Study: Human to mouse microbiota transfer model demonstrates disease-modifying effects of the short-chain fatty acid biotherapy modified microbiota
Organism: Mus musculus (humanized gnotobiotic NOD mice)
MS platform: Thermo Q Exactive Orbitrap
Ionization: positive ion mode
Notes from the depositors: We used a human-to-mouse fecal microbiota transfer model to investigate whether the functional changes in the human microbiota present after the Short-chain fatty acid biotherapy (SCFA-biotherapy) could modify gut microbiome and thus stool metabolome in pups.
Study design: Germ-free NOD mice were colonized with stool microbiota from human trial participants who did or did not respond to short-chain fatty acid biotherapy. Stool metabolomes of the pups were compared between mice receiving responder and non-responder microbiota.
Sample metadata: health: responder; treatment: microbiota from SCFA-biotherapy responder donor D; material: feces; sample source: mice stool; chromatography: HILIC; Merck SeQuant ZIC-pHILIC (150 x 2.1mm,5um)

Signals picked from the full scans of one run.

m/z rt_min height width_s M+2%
86.0602 14.02 1.7e6 14 -
205.0690 14.02 1.5e6 18 -
238.0716 14.03 3.2e6 25 -
145.0975 14.05 1.2e6 31 -
259.0930 14.05 1.2e6 42 -
258.1333 14.05 9.7e5 23 -
261.1448 14.06 1.7e6 23 -
369.1883 14.06 1.5e6 32 -
284.1609 14.06 1.3e6 17 -
408.2346 14.06 1.0e6 45 -
492.2263 14.08 1.4e6 19 -
249.1452 14.11 4.6e6 17 -
245.0752 14.11 2.5e6 16 -
250.1292 14.11 2.0e6 26 -
178.0716 14.11 1.7e6 29 -
347.1817 14.11 1.4e6 17 -
201.1241 14.11 1.0e6 17 -
290.1715 14.11 9.7e5 18 -
276.1926 14.12 3.8e6 17 -
209.0928 14.12 2.8e6 15 -
227.0645 14.12 1.6e6 14 -
192.0662 14.14 4.8e6 21 -
223.0928 14.14 2.8e6 15 -
127.1233 14.14 1.3e6 23 -
208.6112 14.14 1.3e6 12 -
289.1521 14.14 1.1e6 15 -
434.2249 14.14 9.8e5 19 -
236.1135 14.15 3.4e6 24 -
224.1134 14.15 3.3e6 40 -
189.0876 14.15 2.1e6 27 -
361.1837 14.15 1.4e6 16 -
278.0639 14.17 1.9e6 22 -
228.1083 14.17 1.4e6 18 -
474.1741 14.18 3.9e6 16 -
290.1360 14.18 3.1e6 17 -
233.0639 14.18 2.0e6 17 -
310.1765 14.18 1.2e6 19 -
343.1496 14.18 1.1e6 29 -
313.1378 14.21 1.4e6 17 -
241.1184 14.21 1.2e6 19 -
233.1139 14.23 3.2e6 25 -
204.0985 14.23 2.3e6 16 -
345.2137 14.23 2.2e6 17 -
337.1610 14.23 1.0e6 22 -
401.1672 14.23 9.8e5 15 -
263.1242 14.24 2.9e6 19 -
375.2238 14.24 1.3e6 26 -
154.0979 14.26 1.5e6 20 -
406.2190 14.27 1.4e6 24 -
341.1702 14.27 1.4e6 21 -
306.1314 14.27 1.1e6 35 -
331.0455 14.27 9.7e5 16 -
278.1507 14.29 2.7e6 16 -
273.1086 14.29 1.5e6 35 -
210.0976 14.29 1.3e6 23 -
386.1922 14.29 1.2e6 16 -
379.1839 14.30 2.8e6 15 -
293.0983 14.30 1.2e6 16 -
430.1830 14.30 1.1e6 22 -
271.1289 14.32 3.0e6 27 -
311.1604 14.32 2.8e6 16 -
285.1579 14.32 1.5e6 19 -
315.0805 14.32 1.5e6 14 -
371.2292 14.32 1.0e6 27 -
295.1140 14.34 2.7e6 16 -
232.0823 14.34 1.5e6 84 -
240.1083 14.34 1.1e6 10 -
384.2131 14.35 1.9e6 26 -
202.0716 14.35 1.5e6 42 -
88.0394 14.35 1.5e6 17 -
492.1852 14.35 1.4e6 15 -
389.1672 14.35 1.1e6 24 -
226.0716 14.37 3.2e6 16 -
220.0822 14.37 2.4e6 37 -
296.1604 14.37 1.4e6 15 -
348.1444 14.38 3.0e6 20 -
352.1873 14.38 1.6e6 25 -
228.0508 14.40 4.2e6 37 -
274.1040 14.40 3.8e6 16 -
131.0455 14.40 1.1e6 19 -
287.1722 14.40 1.1e6 17 -
321.1299 14.40 9.9e5 26 -
329.1713 14.41 2.2e6 15 -
218.0665 14.41 1.3e6 16 -
317.1937 14.41 1.1e6 25 -
264.0718 14.43 4.5e6 20 -
365.1822 14.43 2.9e6 18 -
164.0922 14.43 2.1e6 28 -
279.1557 14.43 2.0e6 18 -
198.0438 14.43 1.9e6 22 -
302.1711 14.43 1.7e6 28 -
376.1712 14.43 1.7e6 23 -
238.0928 14.43 1.0e6 17 -
285.1432 14.44 2.4e6 15 -
184.0722 14.44 1.5e6 12 -
324.1557 14.44 1.4e6 11 -
309.1293 14.46 2.2e6 11 -
359.1571 14.46 1.1e6 36 -
246.1453 14.47 1.1e6 19 -
203.1396 14.49 2.9e6 22 -
236.1862 14.49 2.5e6 22 -
256.0818 14.49 1.7e6 55 -
313.1147 14.49 1.4e6 8 -
329.1330 14.49 1.2e6 18 -
161.0924 14.50 1.8e6 13 -
337.2127 14.50 1.6e6 10 -
125.0762 14.52 4.3e6 16 -
178.0592 14.52 2.3e6 17 -
234.1087 14.52 2.1e6 16 -
402.7147 14.52 1.2e6 18 -
144.0658 14.52 1.2e6 22 -
289.1398 14.52 1.2e6 16 -
390.1871 14.53 1.7e6 16 -
371.1816 14.53 1.2e6 31 -
333.1413 14.53 1.2e6 39 -
132.0573 14.53 1.0e6 14 -
421.1455 14.55 1.8e6 17 -
300.1315 14.55 1.6e6 15 -
132.0868 14.55 1.2e6 10 -
283.1043 14.55 9.9e5 22 -
244.0932 14.56 1.8e6 17 -
133.0742 14.56 1.7e6 14 -
431.1665 14.56 1.4e6 21 -
253.1196 14.58 3.9e6 11 -
208.0723 14.59 3.0e6 30 -
165.0884 14.59 2.5e6 19 -
228.0982 14.59 1.4e6 17 -
292.1396 14.59 1.2e6 22 -
330.1775 14.59 1.1e6 5 -
180.0871 14.61 3.4e6 53 -
311.1242 14.61 2.9e6 17 -
157.0742 14.61 2.4e6 17 -
343.1978 14.61 2.3e6 15 -
434.2248 14.61 1.8e6 46 -
293.1712 14.61 1.5e6 22 -
504.2262 14.61 1.2e6 25 -
286.1515 14.61 1.0e6 16 -
355.1865 14.61 9.8e5 16 -
453.2083 14.61 9.7e5 23 -
156.0983 14.62 1.7e6 10 -
166.0866 14.62 1.3e6 11 -
363.1523 14.62 1.0e6 37 -
178.1080 14.64 2.8e6 15 -
293.1348 14.64 1.7e6 21 -
156.0530 14.64 1.2e6 16 -
132.0874 14.64 1.1e6 7 -
204.0566 14.64 1.0e6 20 -
235.1292 14.64 9.8e5 16 -
319.1981 14.65 2.1e6 16 -
299.1789 14.65 1.1e6 36 -
317.1533 14.65 1.1e6 9 -
203.1033 14.67 2.3e6 25 -
280.1032 14.67 1.5e6 25 -
297.1083 14.67 1.3e6 22 -
156.0662 14.68 2.2e6 4 -
220.1185 14.68 1.5e6 27 -
448.1983 14.68 1.3e6 19 -
347.1570 14.68 1.2e6 36 -
236.0769 14.68 1.0e6 21 -
176.0752 14.70 3.2e6 16 -
385.1243 14.70 1.2e6 16 -
194.1030 14.70 1.0e6 15 -
398.1932 14.70 9.8e5 16 -
340.1603 14.72 1.1e6 14 -
218.1223 14.72 1.0e6 11 -
254.1508 14.72 1.0e6 20 -
129.1025 14.72 9.9e5 18 -
329.1570 14.73 1.7e6 19 -
270.1193 14.73 1.4e6 17 -
146.1008 14.73 1.3e6 12 -
257.1136 14.73 1.2e6 12 -
261.0003 14.75 1.2e6 17 -
448.2043 14.78 1.3e6 26 -
262.1039 14.78 1.2e6 25 -
331.1981 14.79 3.1e6 17 -
529.2633 14.79 1.2e6 14 -
203.1143 14.79 1.1e6 17 -
94.0622 14.81 3.5e6 16 -
364.1874 14.81 2.1e6 21 -
219.1344 14.82 3.0e6 21 -
148.0726 14.82 2.6e6 11 -
148.0432 14.82 2.2e6 20 -
287.1359 14.82 1.7e6 16 -
258.1451 14.82 1.3e6 19 -
396.1885 14.82 1.2e6 16 -
150.0649 14.84 3.4e6 15 -
331.1264 14.84 2.9e6 17 -
247.0929 14.84 2.5e6 16 -
314.1349 14.84 1.2e6 17 -
315.1138 14.84 1.1e6 17 -
292.0862 14.85 1.6e6 16 -
149.0581 14.85 1.6e6 15 -
321.1814 14.85 1.5e6 13 -
192.0249 14.85 1.4e6 21 -
269.0266 14.87 4.8e6 16 -
148.0483 14.87 3.6e6 11 -
417.1993 14.87 3.6e6 39 -
259.1404 14.87 2.3e6 19 -
315.1549 14.87 2.1e6 16 -
301.1385 14.87 1.9e6 17 -
267.0980 14.87 1.8e6 16 -
324.1556 14.87 1.6e6 14 -
170.0428 14.88 3.7e6 16 -
367.2229 14.88 1.6e6 14 -
361.1725 14.88 1.4e6 16 -
410.1654 14.88 1.3e6 39 -
227.0345 14.88 1.0e6 15 -
276.1565 14.88 9.9e5 27 -
206.1029 14.90 4.6e6 15 -
306.1176 14.90 4.0e6 19 -
226.0828 14.90 3.2e6 17 -
351.1765 14.90 3.2e6 26 -
300.1187 14.90 2.4e6 37 -
131.0341 14.90 1.2e6 10 -
150.0764 14.90 1.2e6 14 -
304.1870 14.90 1.2e6 11 -
228.1084 14.90 1.2e6 20 -
349.1360 14.90 1.2e6 23 -
373.1731 14.90 9.8e5 25 -
154.0746 14.91 4.0e6 16 -
230.0962 14.91 2.4e6 14 -
404.1797 14.91 1.3e6 6 -
310.1138 14.93 4.6e6 20 -
308.0647 14.93 1.5e6 15 -
290.1355 14.94 3.6e6 45 -
160.1085 14.94 2.1e6 14 -
132.1022 14.94 1.5e6 18 -
337.1607 14.94 1.5e6 14 -
328.1871 14.94 1.5e6 16 -
295.1657 14.94 1.5e6 34 -
314.1721 14.94 1.3e6 16 -
466.2310 14.96 1.1e6 17 -
349.1727 14.96 1.1e6 14 -
369.2136 14.97 4.2e6 15 -
289.1877 14.97 2.4e6 21 -
130.0400 14.97 1.6e6 7 -
402.1981 14.97 1.1e6 37 -
268.1033 14.97 9.7e5 45 -
201.0876 14.99 4.4e6 16 -
147.0646 14.99 2.6e6 16 -
176.0558 14.99 2.1e6 26 -
316.1870 14.99 1.6e6 20 -
343.1618 14.99 1.6e6 16 -
173.0926 14.99 1.5e6 15 -
432.2460 14.99 1.3e6 18 -
317.2228 14.99 1.2e6 22 -
246.0612 14.99 1.2e6 14 -
291.1189 14.99 1.1e6 18 -
282.1089 15.00 1.9e6 22 -
358.1700 15.00 1.8e6 18 -
283.1291 15.00 1.8e6 16 -
101.0711 15.00 1.6e6 16 -
346.2090 15.00 1.5e6 28 -
343.2094 15.00 1.2e6 21 -
535.2250 15.00 9.9e5 12 -
148.0735 15.02 4.0e6 14 -
188.0560 15.02 3.6e6 16 -
360.1883 15.02 2.9e6 16 -
292.1151 15.02 2.7e6 23 -
383.2298 15.02 1.3e6 14 -
172.1085 15.02 1.2e6 16 -
419.2508 15.02 1.0e6 13 -
206.0454 15.03 2.4e6 15 -
316.1628 15.03 2.0e6 24 -
228.0511 15.03 2.0e6 16 -
351.0901 15.03 1.3e6 12 -
171.0768 15.03 1.2e6 19 -
215.6190 15.03 1.1e6 16 -
136.0641 15.05 4.8e6 14 -
224.0560 15.05 4.6e6 17 -
308.1344 15.05 4.3e6 22 -
244.1661 15.05 4.2e6 26 -
346.1354 15.05 3.6e6 14 -
131.0476 15.05 9.9e5 5 -
449.2406 15.05 9.9e5 15 -
130.0333 15.07 1.2e6 15 -
258.1566 15.07 1.0e6 16 -
146.0732 15.07 9.8e5 11 -
288.1196 15.08 3.1e6 26 -
185.0328 15.08 1.9e6 13 -
136.5899 15.08 1.5e6 24 -
362.1559 15.08 1.1e6 74 -
145.0500 15.08 1.1e6 22 -
288.1557 15.08 1.1e6 21 -
272.1725 15.10 4.5e6 74 -
146.0827 15.10 2.3e6 9 -
332.1818 15.10 2.0e6 14 -
398.2046 15.10 1.6e6 22 -
236.1245 15.10 1.5e6 12 -
264.1083 15.10 1.5e6 11 -
315.2031 15.10 1.5e6 14 -
153.0843 15.10 1.0e6 13 -
365.1060 15.11 2.6e6 16 -
334.1606 15.11 1.6e6 35 -
147.0608 15.11 1.6e6 5 -
361.2087 15.11 1.1e6 14 -
318.1300 15.13 2.4e6 49 -
383.2119 15.13 1.6e6 12 -
425.2402 15.13 1.3e6 19 -
303.1779 15.13 1.1e6 21 -
206.0666 15.13 1.1e6 23 -
262.1404 15.14 4.1e6 12 -
406.1324 15.14 2.9e6 16 -
333.1660 15.14 2.8e6 11 -
243.1092 15.14 1.4e6 16 -
385.1528 15.14 1.1e6 26 -
319.1496 15.17 1.1e6 12 -
384.1509 15.19 4.9e6 37 -
305.1830 15.19 1.3e6 33 -
301.1524 15.20 4.1e6 16 -
312.0834 15.20 2.2e6 16 -
116.0344 15.20 2.1e6 14 -
234.1089 15.20 1.8e6 15 -
432.1724 15.20 1.6e6 68 -
135.0484 15.20 1.5e6 15 -
403.1717 15.20 1.5e6 16 -
241.0818 15.20 1.3e6 23 -
359.1569 15.20 9.9e5 26 -
359.1206 15.20 9.7e5 28 -
249.1086 15.22 3.6e6 21 -
354.2026 15.22 2.3e6 16 -
273.0038 15.22 1.5e6 15 -
343.1735 15.22 1.5e6 12 -
139.0556 15.23 1.7e6 13 -
301.6490 15.23 1.6e6 8 -
88.0395 15.23 1.3e6 14 -
118.0748 15.26 4.8e6 12 -
118.0694 15.26 4.8e6 5 -
399.2246 15.26 1.7e6 19 -
330.1769 15.28 1.2e6 12 -
376.1827 15.28 1.2e6 16 -
117.0661 15.28 1.1e6 19 -
230.1868 15.28 1.0e6 12 -
331.1253 15.29 3.2e6 16 -
132.0771 15.29 2.3e6 15 -
174.0878 15.29 1.9e6 29 -
333.1413 15.29 1.4e6 18 -
405.1724 15.29 1.4e6 16 -
130.1593 15.31 2.6e6 38 -
133.0609 15.31 1.6e6 16 -
353.2191 15.31 1.1e6 27 -
501.2302 15.32 4.7e6 16 -
118.1193 15.32 2.3e6 16 -
570.4230 15.32 1.2e6 15 -
309.1660 15.32 9.8e5 16 -
101.0791 15.34 2.9e6 14 -
355.1996 15.34 1.1e6 15 -
275.1360 15.35 3.7e6 18 -
494.2853 15.35 1.6e6 62 -
202.0829 15.35 1.2e6 16 -
192.0330 15.35 1.1e6 16 -
266.0877 15.37 4.3e6 17 -
232.0456 15.37 2.2e6 13 -
340.1716 15.37 1.6e6 10 -
572.3121 15.37 1.5e6 26 -
248.0591 15.37 1.4e6 23 -
139.0686 15.37 1.4e6 16 -
205.0825 15.39 3.7e6 19 -
118.1220 15.39 1.9e6 7 -
331.1494 15.39 1.0e6 16 -
226.0384 15.39 1.0e6 15 -
266.1239 15.40 4.6e6 22 -
493.2820 15.40 4.3e6 68 -
260.1244 15.40 3.8e6 18 -
315.1792 15.40 3.4e6 26 -
119.0837 15.40 3.2e6 14 -
289.1513 15.40 1.6e6 17 -
344.2548 15.40 1.5e6 16 -
296.1610 15.40 1.4e6 29 -
460.2028 15.40 1.1e6 18 -
118.1049 15.40 1.1e6 15 -
271.1409 15.40 1.0e6 15 -
118.0796 15.42 4.9e6 6 -
282.0581 15.42 2.5e6 15 -
319.1250 15.42 2.1e6 17 -
333.1774 15.42 1.6e6 10 -
267.1131 15.42 1.1e6 90 -
406.1021 15.43 1.7e6 16 -
148.0042 15.45 3.9e6 18 -
143.0488 15.45 2.1e6 16 -
275.1735 15.45 1.8e6 17 -
254.1507 15.45 1.4e6 13 -
423.2358 15.45 1.3e6 13 -
311.1797 15.45 1.0e6 23 -
195.6092 15.45 9.8e5 22 -
251.0372 15.46 2.0e6 11 -
345.1646 15.46 1.8e6 12 -
223.0930 15.46 1.7e6 19 -
122.0814 15.46 1.2e6 20 -
244.1295 15.46 1.1e6 19 -
572.8139 15.46 1.0e6 18 -
276.1669 15.48 4.2e6 17 -
233.1249 15.48 2.1e6 17 -
522.2040 15.48 1.7e6 22 -
163.9782 15.48 1.6e6 17 -
165.1009 15.48 1.1e6 15 -
261.0488 15.48 1.0e6 19 -
302.0993 15.49 2.3e6 20 -
260.0536 15.49 1.0e6 12 -
329.1937 15.51 3.8e6 19 -
